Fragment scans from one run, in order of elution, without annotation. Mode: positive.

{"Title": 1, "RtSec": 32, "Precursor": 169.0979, "mzs": [85.962,96.087,98.050,111.119,121.075,144.969,147.944,148.020,151.953,153.067,154.944,164.012,167.023,167.075,169.099], "intensities": [10.3,6.7,10.9,6.7,9.3,6.7,8.0,3.8,6.1,4.8,8.0,5.8,10.3,7.7,100.0]}

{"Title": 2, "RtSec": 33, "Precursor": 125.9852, "mzs": [81.031,84.959,90.949,109.028,111.032,115.944,120.979], "intensities": [19.8,100.0,8.5,8.5,8.5,7.2,7.2]}

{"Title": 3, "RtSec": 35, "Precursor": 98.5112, "mzs": [87.003,87.083,88.020,90.945,95.007,96.008], "intensities": [100.0,10.9,7.6,22.3,20.4,73.4]}

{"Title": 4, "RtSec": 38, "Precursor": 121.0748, "mzs": [78.029,78.975,84.960,96.992,105.068,114.999,115.936,121.074], "intensities": [8.8,4.5,8.2,8.8,22.4,7.3,7.6,100.0]}

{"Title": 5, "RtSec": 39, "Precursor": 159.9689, "mzs": [90.947,97.006,97.993,102.091,103.949,107.948,108.955,112.953,113.961,115.942,115.979,118.940,129.958,130.969,131.975,136.952,141.960,143.073,145.077,146.043,148.981,150.978,157.987,159.971], "intensities": [7.1,10.2,13.4,10.2,10.2,15.4,10.2,11.4,6.7,10.6,9.4,10.6,10.6,11.4,16.5,8.7,13.8,9.8,12.6,8.7,8.3,8.3,8.7,100.0]}

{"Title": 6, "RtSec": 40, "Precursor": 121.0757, "mzs": [78.980,96.998,105.069,106.878,107.958,121.077], "intensities": [4.8,19.1,49.6,5.8,4.8,100.0]}

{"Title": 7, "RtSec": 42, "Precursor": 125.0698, "mzs": [84.958,96.067,97.074,102.972,125.070], "intensities": [21.3,5.6,21.3,4.5,100.0]}

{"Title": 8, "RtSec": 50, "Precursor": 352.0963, "mzs": [82.059,84.962,99.948,128.962,132.961,141.993,142.940,144.962,154.936,166.094,170.100,172.006,181.136,198.927,213.150,225.036,235.077,267.083,281.065,285.086,299.088,311.062,313.121,329.078,330.078,333.252,347.144,352.096], "intensities": [8.0,11.0,10.0,8.6,8.3,8.6,11.0,8.0,11.6,10.6,10.6,9.3,7.6,10.0,9.0,9.6,10.3,10.3,9.0,16.9,8.6,12.6,8.3,100.0,10.6,9.0,13.3,12.3]}

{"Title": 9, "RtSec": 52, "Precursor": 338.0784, "mzs": [110.071,119.018,134.096,137.070,143.050,144.989,153.063,165.099,169.985,197.000,211.142,215.036,251.238,267.041,269.022,269.133,285.052,285.104,287.066,291.069,297.031,297.054,313.076,315.061,315.281,317.100,331.115,332.117], "intensities": [10.3,13.2,13.2,16.5,11.6,11.6,15.7,12.4,10.7,11.2,27.7,10.3,11.2,17.8,12.4,12.4,24.4,11.6,15.3,12.0,13.2,16.9,13.2,100.0,12.0,14.9,36.4,12.8]}

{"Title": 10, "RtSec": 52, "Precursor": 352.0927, "mzs": [128.965,140.066,140.137,143.923,156.084,182.992,192.045,193.012,193.129,195.026,196.988,209.129,223.006,245.120,265.061,277.033,281.027,281.053,285.060,285.089,289.051,299.063,327.075,329.079,330.079,332.081,342.973,347.086], "intensities": [8.7,8.4,8.0,7.1,10.9,9.3,7.7,10.0,10.3,7.1,7.4,13.5,10.3,9.0,9.0,9.0,10.0,9.0,7.1,10.6,10.3,14.8,9.3,100.0,11.9,7.4,7.7,11.6]}

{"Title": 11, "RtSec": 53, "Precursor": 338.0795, "mzs": [84.956,124.004,129.045,129.958,154.120,157.950,165.004,170.017,172.002,184.970,187.996,194.027,211.144,237.956,240.989,245.017,263.098,267.041,297.044,313.068,313.103,314.892,315.060,315.882,316.065,317.054,331.117,332.123], "intensities": [19.1,11.6,11.2,15.8,15.3,10.7,14.9,15.8,14.0,11.2,11.6,13.5,31.6,10.7,31.6,28.8,13.5,19.1,13.0,11.6,19.1,15.8,88.4,10.7,25.1,17.7,100.0,19.1]}

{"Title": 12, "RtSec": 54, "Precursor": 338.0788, "mzs": [84.957,88.935,108.961,141.990,149.115,153.060,154.123,197.975,203.054,211.136,239.037,248.832,253.017,265.030,267.033,267.118,271.077,285.065,287.066,294.797,299.053,303.120,311.007,313.067,315.064,331.118,333.138,333.868], "intensities": [25.0,9.4,12.7,11.9,11.5,13.1,13.5,13.1,11.1,14.3,12.3,10.2,11.1,12.3,22.5,10.7,16.4,9.8,11.9,13.1,11.5,15.2,10.2,15.6,100.0,89.4,16.4,16.8]}

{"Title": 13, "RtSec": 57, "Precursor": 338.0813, "mzs": [84.959,124.041,136.934,140.084,158.024,167.970,169.132,174.980,184.964,195.113,197.129,211.141,244.984,253.055,268.041,269.056,271.081,272.076,285.063,300.079,303.121,313.064,313.110,314.212,315.064,327.074,331.120,333.131], "intensities": [17.8,6.4,5.8,8.0,10.3,9.3,6.1,7.4,10.3,5.8,8.2,16.7,8.2,5.8,6.9,10.1,8.0,6.1,10.1,6.6,14.1,5.8,10.1,7.4,100.0,8.8,27.9,5.8]}

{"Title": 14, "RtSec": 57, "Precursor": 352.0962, "mzs": [126.053,155.971,157.047,177.101,180.994,187.020,188.014,189.008,201.088,219.118,253.997,259.104,265.066,273.076,285.094,287.041,295.029,305.094,309.065,311.073,312.068,327.078,329.077,330.086,331.090,331.123,342.974,346.680], "intensities": [7.7,9.9,9.2,13.2,10.7,8.1,9.6,9.6,15.4,13.2,8.8,11.0,8.5,12.9,16.2,10.3,8.5,8.5,8.5,14.3,17.3,27.6,100.0,12.9,11.8,16.2,11.4,11.8]}

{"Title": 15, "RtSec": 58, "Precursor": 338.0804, "mzs": [84.956,110.972,125.068,126.057,127.974,154.019,155.150,179.989,181.009,185.994,187.027,197.127,202.005,202.130,237.152,241.068,245.030,271.079,273.056,286.060,313.073,313.108,315.068,316.065,331.118,332.108,333.159,334.118], "intensities": [17.7,10.5,12.7,10.1,12.2,13.5,14.3,10.5,10.5,14.3,11.8,11.8,11.0,11.8,11.0,12.2,17.3,11.4,13.9,10.5,11.4,16.5,90.3,32.1,100.0,16.5,10.5,11.0]}

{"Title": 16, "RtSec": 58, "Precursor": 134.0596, "mzs": [92.000,94.027,96.066,105.037,114.027,116.047,116.068,117.031,119.056,124.051,134.060], "intensities": [12.1,17.1,9.7,8.6,16.0,9.7,6.2,6.6,8.9,14.8,100.0]}

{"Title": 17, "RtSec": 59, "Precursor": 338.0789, "mzs": [84.959,125.073,134.047,142.984,146.973,153.066,153.997,167.116,173.008,178.015,181.948,193.005,196.930,211.140,227.013,237.036,242.022,269.066,271.075,295.882,297.044,300.057,315.066,317.116,319.047,323.146,331.120,331.201], "intensities": [8.8,23.3,11.2,11.2,9.1,7.6,6.7,7.6,10.3,7.3,7.0,7.0,9.1,7.3,10.9,9.7,9.4,8.8,9.1,6.7,12.7,9.1,100.0,8.2,7.6,6.7,38.5,10.0]}

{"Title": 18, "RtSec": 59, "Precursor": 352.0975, "mzs": [97.116,140.069,141.994,153.065,157.042,165.098,172.006,173.006,182.905,185.010,187.958,193.129,195.022,205.015,207.115,229.023,239.050,261.024,285.092,311.059,327.086,328.009,328.093,329.078,330.082,332.111,340.863,350.054], "intensities": [5.5,6.3,9.0,5.7,5.5,6.8,5.7,5.5,5.0,6.1,5.7,5.5,5.3,6.1,5.5,5.9,5.0,6.6,12.3,7.0,14.2,10.1,7.7,100.0,17.7,5.0,5.3,9.4]}

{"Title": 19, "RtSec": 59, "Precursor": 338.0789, "mzs": [84.957,148.053,154.990,157.949,157.980,160.954,163.963,178.003,184.998,193.096,211.136,219.015,228.969,232.104,263.028,267.047,269.072,269.868,271.073,295.044,297.054,303.123,313.106,315.065,316.056,316.087,331.117,332.134], "intensities": [8.2,7.8,8.8,9.9,8.8,8.2,9.9,8.2,8.5,11.9,25.5,8.5,8.5,10.2,16.3,19.4,17.3,8.8,27.2,9.9,13.6,20.8,12.6,100.0,17.0,18.0,48.3,12.6]}

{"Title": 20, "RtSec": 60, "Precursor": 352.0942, "mzs": [97.075,140.141,155.978,168.010,169.003,169.020,169.096,187.007,189.006,194.114,229.997,230.025,236.953,242.041,254.030,257.988,269.055,281.056,283.074,285.091,286.090,311.067,312.071,327.081,329.081,330.741,331.102,347.085], "intensities": [6.6,8.0,8.3,9.4,7.5,7.7,9.4,8.0,9.4,7.5,6.9,6.9,12.7,8.0,7.2,9.4,8.3,8.3,7.5,29.8,8.8,10.2,6.9,12.2,100.0,6.6,9.9,6.6]}

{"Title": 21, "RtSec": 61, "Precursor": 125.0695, "mzs": [79.050,84.942,84.958,90.937,96.067,97.084,98.000,101.032,102.970,107.056,108.038,109.032,125.071], "intensities": [6.0,6.0,13.2,4.3,4.8,5.8,3.6,8.4,6.0,6.5,5.0,7.9,100.0]}

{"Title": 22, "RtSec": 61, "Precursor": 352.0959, "mzs": [100.945,121.993,137.983,141.991,154.011,156.032,165.103,181.081,184.960,184.997,187.016,230.003,232.025,245.055,267.077,268.049,277.033,283.088,285.088,285.855,311.069,317.102,329.080,330.081,331.091,331.236,347.091,347.184], "intensities": [11.9,9.6,8.7,11.9,8.0,10.3,7.7,7.7,8.7,7.7,11.6,10.9,10.3,11.3,10.3,9.0,8.7,10.6,27.0,9.6,21.5,7.7,100.0,12.2,8.0,12.5,18.3,9.6]}

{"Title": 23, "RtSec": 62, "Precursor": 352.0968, "mzs": [109.075,115.934,126.052,168.131,169.002,176.983,187.019,194.025,194.949,197.003,211.143,212.040,225.002,226.981,237.063,239.080,243.006,259.066,271.100,273.018,281.059,287.078,303.148,305.101,311.064,314.057,329.079,331.119], "intensities": [6.2,6.7,6.7,9.7,10.2,6.2,7.5,6.0,8.7,9.9,16.7,7.7,7.0,6.5,6.2,8.2,9.2,6.2,7.5,6.2,16.7,7.0,9.5,11.2,11.2,7.7,100.0,11.7]}

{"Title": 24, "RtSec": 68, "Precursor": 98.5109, "mzs": [86.005,86.981,87.004,90.947,96.008,96.112], "intensities": [13.0,10.9,40.9,6.1,100.0,7.6]}

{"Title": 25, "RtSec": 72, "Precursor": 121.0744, "mzs": [78.987,96.995,99.902,103.049,104.045,105.036,105.067,108.052,113.966,121.075], "intensities": [7.0,20.5,4.2,6.3,4.2,6.1,41.7,5.1,4.2,100.0]}

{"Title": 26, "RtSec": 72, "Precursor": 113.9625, "mzs": [74.934,88.948,90.946,100.940,108.956,109.127,113.962], "intensities": [5.7,10.8,84.5,25.8,29.4,11.9,100.0]}

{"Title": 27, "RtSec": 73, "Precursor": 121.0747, "mzs": [80.046,88.953,96.994,102.947,105.068,113.964,115.009,116.958,121.075], "intensities": [5.6,3.0,5.6,7.7,12.1,6.5,4.9,2.6,100.0]}

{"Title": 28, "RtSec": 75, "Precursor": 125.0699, "mzs": [84.958,88.925,90.900,102.948,102.968,109.016,123.065,125.069], "intensities": [21.4,9.4,13.2,12.9,5.7,7.2,7.9,100.0]}

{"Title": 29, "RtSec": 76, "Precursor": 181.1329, "mzs": [84.957,88.952,90.944,92.055,97.967,100.941,108.956,111.949,113.963,116.932,118.941,120.042,121.071,127.019,127.116,130.961,133.036,139.958,140.064,141.959,153.137,154.143,155.114,157.973,159.967,162.092,177.980,181.134], "intensities": [11.8,12.2,32.1,11.4,11.8,18.3,20.3,10.6,56.1,11.0,17.9,11.8,15.0,10.6,12.6,20.3,12.2,11.8,10.6,53.3,29.7,11.8,13.4,20.3,100.0,28.5,31.3,58.9]}

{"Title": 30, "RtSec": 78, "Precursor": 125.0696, "mzs": [84.957,95.055,97.075,102.967,125.070], "intensities": [15.6,7.5,14.0,14.2,100.0]}

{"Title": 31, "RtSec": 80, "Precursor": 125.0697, "mzs": [84.962,96.065,97.074,107.057,109.027,110.031,125.068], "intensities": [5.6,11.3,4.8,5.9,10.0,4.3,100.0]}

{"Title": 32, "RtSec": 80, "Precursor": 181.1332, "mzs": [74.952,86.072,87.946,90.944,97.967,99.947,106.940,108.955,111.962,113.962,113.980,115.942,129.976,130.976,131.979,133.062,135.090,136.953,141.955,147.056,148.978,153.139,154.058,155.036,156.144,157.975,159.969,181.130], "intensities": [19.2,14.9,10.2,16.9,19.2,10.6,28.2,12.5,11.4,39.2,15.7,12.9,11.4,10.2,15.7,15.3,9.8,38.4,57.7,15.7,28.2,60.4,11.8,20.0,15.7,15.7,100.0,72.9]}

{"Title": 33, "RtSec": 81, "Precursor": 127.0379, "mzs": [81.034,84.958,109.027,127.037], "intensities": [8.4,12.8,16.2,100.0]}

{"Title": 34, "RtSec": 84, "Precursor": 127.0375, "mzs": [79.053,82.064,84.013,84.039,84.956,91.052,97.072,109.021,127.038], "intensities": [9.3,6.3,10.3,11.0,5.3,9.6,7.6,18.6,100.0]}

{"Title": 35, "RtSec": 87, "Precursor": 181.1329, "mzs": [74.951,90.947,97.968,100.941,111.091,113.961,117.026,117.958,118.952,127.029,128.943,131.972,133.078,136.945,141.957,148.977,153.134,154.137,156.138,157.973,158.972,159.968,162.099,163.075,165.103,177.007,177.974,181.132], "intensities": [15.3,7.4,13.6,18.0,18.6,26.0,10.9,8.3,8.9,8.3,7.1,37.8,10.9,10.3,46.9,17.7,31.9,7.7,13.3,18.6,11.2,100.0,10.6,23.6,8.9,8.6,20.9,31.6]}

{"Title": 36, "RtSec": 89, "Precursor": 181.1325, "mzs": [90.945,96.080,97.952,97.967,113.962,118.943,121.075,127.116,131.973,138.079,139.964,140.022,140.071,141.957,146.991,148.977,150.070,153.141,154.122,155.118,156.138,157.977,159.968,164.068,164.089,165.104,177.979,181.132], "intensities": [8.9,8.9,8.9,17.4,45.4,9.1,10.9,8.9,22.1,10.0,14.2,9.4,13.0,51.9,9.4,10.0,9.4,15.0,9.4,30.4,15.3,13.6,100.0,13.6,10.0,13.6,35.4,40.7]}

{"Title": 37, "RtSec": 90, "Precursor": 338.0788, "mzs": [84.959,139.086,142.943,142.960,144.971,167.110,171.098,172.008,173.988,174.042,175.997,197.127,205.129,210.873,243.004,269.041,271.071,286.075,289.108,296.100,297.053,303.121,312.998,313.058,313.127,315.062,316.070,331.123], "intensities": [18.4,10.2,11.4,11.0,11.8,11.0,9.4,37.1,14.3,11.4,9.4,18.0,14.3,10.6,17.1,11.0,15.5,10.6,11.0,9.4,22.9,13.5,10.6,11.4,10.2,100.0,17.1,35.9]}

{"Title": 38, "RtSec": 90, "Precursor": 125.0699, "mzs": [82.052,84.041,84.959,102.968,107.059,109.030,118.878,120.885,120.990,125.071], "intensities": [5.6,4.5,20.0,8.4,10.1,3.9,4.7,4.5,5.0,100.0]}

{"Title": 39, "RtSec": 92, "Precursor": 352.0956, "mzs": [160.006,164.109,165.098,181.133,182.139,184.980,194.984,195.019,197.126,200.001,206.984,209.124,224.994,236.047,240.082,267.085,267.983,283.076,285.094,286.084,301.108,306.115,311.063,327.093,328.099,329.077,330.080,352.099], "intensities": [15.7,15.7,15.7,13.0,13.4,13.4,15.3,13.9,11.1,11.6,14.4,12.0,16.2,13.4,15.3,14.4,11.6,22.2,14.8,12.5,14.8,17.6,22.2,22.2,18.5,100.0,28.7,15.7]}

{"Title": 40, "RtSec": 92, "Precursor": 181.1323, "mzs": [86.046,88.950,90.946,96.047,97.966,98.978,99.945,100.940,105.030,111.966,112.954,113.963,117.956,118.062,118.946,129.976,131.972,141.956,142.959,153.138,155.119,157.967,158.972,159.967,163.086,163.126,177.974,181.136], "intensities": [7.9,6.8,19.6,7.0,10.7,7.9,7.2,10.3,9.6,9.8,5.6,21.3,11.7,6.3,7.9,5.8,10.7,19.9,5.6,29.7,9.6,10.0,6.3,100.0,6.5,7.5,7.9,20.1]}

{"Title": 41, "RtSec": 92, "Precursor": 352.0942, "mzs": [101.021,109.968,173.989,184.996,185.980,190.022,201.002,229.028,234.032,235.012,253.999,279.062,281.043,282.059,284.100,285.068,285.090,299.079,311.073,325.106,328.094,329.074,329.116,330.071,331.083,331.119,347.096,348.088], "intensities": [10.4,9.3,8.6,9.0,11.1,9.7,8.6,15.8,8.6,8.6,10.0,9.7,9.3,11.1,11.5,9.7,15.4,9.3,12.5,9.0,9.3,100.0,12.2,9.0,11.5,8.6,12.5,9.0]}

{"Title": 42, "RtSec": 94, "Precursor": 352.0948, "mzs": [97.073,117.952,122.116,135.101,157.048,157.083,169.089,183.102,200.964,223.984,228.984,236.207,240.991,265.100,267.069,283.088,284.077,285.085,287.038,310.065,311.071,313.043,328.107,328.942,329.074,330.084,331.089,331.134], "intensities": [29.4,12.8,15.6,13.7,12.8,13.3,10.9,13.7,13.3,20.8,12.8,12.8,13.7,12.8,12.3,19.0,11.4,41.2,17.5,12.3,24.2,11.8,16.1,14.7,100.0,28.4,19.4,13.3]}

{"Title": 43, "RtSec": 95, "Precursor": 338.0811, "mzs": [84.958,114.090,115.933,126.090,129.053,153.067,157.963,167.123,187.107,188.058,195.012,211.142,213.149,227.007,239.046,253.059,254.033,254.949,271.056,285.110,287.058,297.080,304.114,313.104,314.072,315.066,331.114,334.057], "intensities": [17.7,8.5,11.0,9.6,9.2,10.3,9.2,9.2,9.6,8.5,8.9,13.1,10.3,16.7,12.8,9.2,13.1,9.2,8.5,11.3,20.2,12.1,11.0,18.4,11.3,100.0,48.2,11.3]}

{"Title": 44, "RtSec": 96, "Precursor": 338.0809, "mzs": [84.961,125.993,127.039,165.135,168.027,172.008,179.138,197.993,211.141,225.011,252.987,253.063,256.885,257.084,271.072,273.034,285.094,286.117,287.059,313.041,313.063,315.065,316.087,316.374,317.047,328.185,331.112,332.130], "intensities": [14.7,12.0,9.3,11.2,10.5,9.3,14.3,13.6,13.6,15.1,14.0,10.9,10.1,9.7,31.8,9.7,12.4,10.1,9.7,13.6,10.9,100.0,19.4,9.7,10.9,10.1,29.5,17.8]}

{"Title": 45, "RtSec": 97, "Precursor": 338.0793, "mzs": [84.961,118.943,123.121,128.073,141.012,153.069,160.988,205.026,211.143,234.026,238.041,241.995,245.022,269.079,271.085,272.068,273.073,283.025,285.053,285.111,297.056,303.123,315.064,316.067,317.098,331.117,331.163,338.081], "intensities": [28.0,9.7,11.2,12.3,13.4,10.1,11.6,10.4,43.3,11.6,10.8,11.2,17.9,13.4,14.6,10.1,14.2,10.4,12.3,14.9,20.5,26.5,100.0,31.7,19.8,27.6,10.1,10.8]}

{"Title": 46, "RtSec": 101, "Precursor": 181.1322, "mzs": [85.068,89.941,90.945,96.083,110.073,113.962,120.078,130.963,131.972,133.078,138.078,139.963,141.960,147.887,147.985,148.967,148.981,153.139,155.119,157.976,159.970,163.135,164.064,164.086,165.105,169.058,177.977,181.130], "intensities": [12.5,9.8,15.9,13.2,8.8,17.6,9.8,25.4,14.6,10.5,16.3,12.9,11.2,9.5,8.1,8.8,10.5,15.9,8.8,14.2,100.0,10.8,10.8,12.2,11.5,15.3,22.7,58.3]}

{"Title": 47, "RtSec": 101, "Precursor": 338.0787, "mzs": [84.958,87.042,142.998,167.112,176.978,178.019,205.949,211.132,218.851,227.081,228.034,233.134,267.040,269.044,271.076,277.015,279.035,279.833,285.053,285.129,293.970,303.126,312.164,313.067,315.061,316.069,317.099,331.119], "intensities": [20.9,11.2,10.5,7.9,8.3,8.7,10.8,7.9,8.3,9.4,9.7,7.9,7.6,9.4,19.5,9.0,9.7,7.6,21.7,13.7,7.9,24.2,9.7,13.4,100.0,20.2,16.2,33.6]}

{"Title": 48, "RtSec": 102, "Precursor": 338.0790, "mzs": [84.958,86.101,121.077,129.059,151.048,153.067,160.005,165.080,195.114,198.006,201.998,205.974,211.144,211.173,244.141,271.070,287.067,291.316,295.090,297.054,313.110,315.062,331.116,332.122,333.077,333.126,333.160,336.109], "intensities": [44.8,12.1,11.7,12.6,14.8,12.6,12.6,11.2,13.9,18.8,15.2,13.5,22.4,10.8,10.8,30.1,16.1,11.7,13.0,13.0,20.2,100.0,83.0,11.2,16.6,22.4,14.8,11.2]}

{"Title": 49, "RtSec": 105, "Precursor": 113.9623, "mzs": [90.946,100.943,108.957,113.961], "intensities": [24.3,3.1,15.1,100.0]}

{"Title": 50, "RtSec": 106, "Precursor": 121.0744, "mzs": [81.055,97.025,97.991,105.066,107.017,116.006,121.074], "intensities": [7.8,12.1,6.3,6.1,10.1,5.2,100.0]}

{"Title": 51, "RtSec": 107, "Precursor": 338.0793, "mzs": [116.971,124.954,134.093,153.063,156.964,160.008,165.145,172.002,173.014,197.129,213.203,218.020,222.999,227.016,249.098,269.056,271.075,285.056,287.081,297.055,303.052,313.066,315.061,316.067,318.053,331.083,331.117,338.078], "intensities": [12.1,11.1,9.6,11.1,10.4,11.4,9.3,10.4,10.7,11.4,10.0,10.7,12.1,11.4,24.3,12.9,14.3,13.9,11.4,9.3,10.4,14.3,100.0,16.1,10.4,15.4,61.4,12.1]}

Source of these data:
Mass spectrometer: maXis 4G
Study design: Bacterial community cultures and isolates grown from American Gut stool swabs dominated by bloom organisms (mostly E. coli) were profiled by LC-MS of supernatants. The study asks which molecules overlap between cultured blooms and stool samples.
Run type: blank
Study: AMG Bloom Attack
Repository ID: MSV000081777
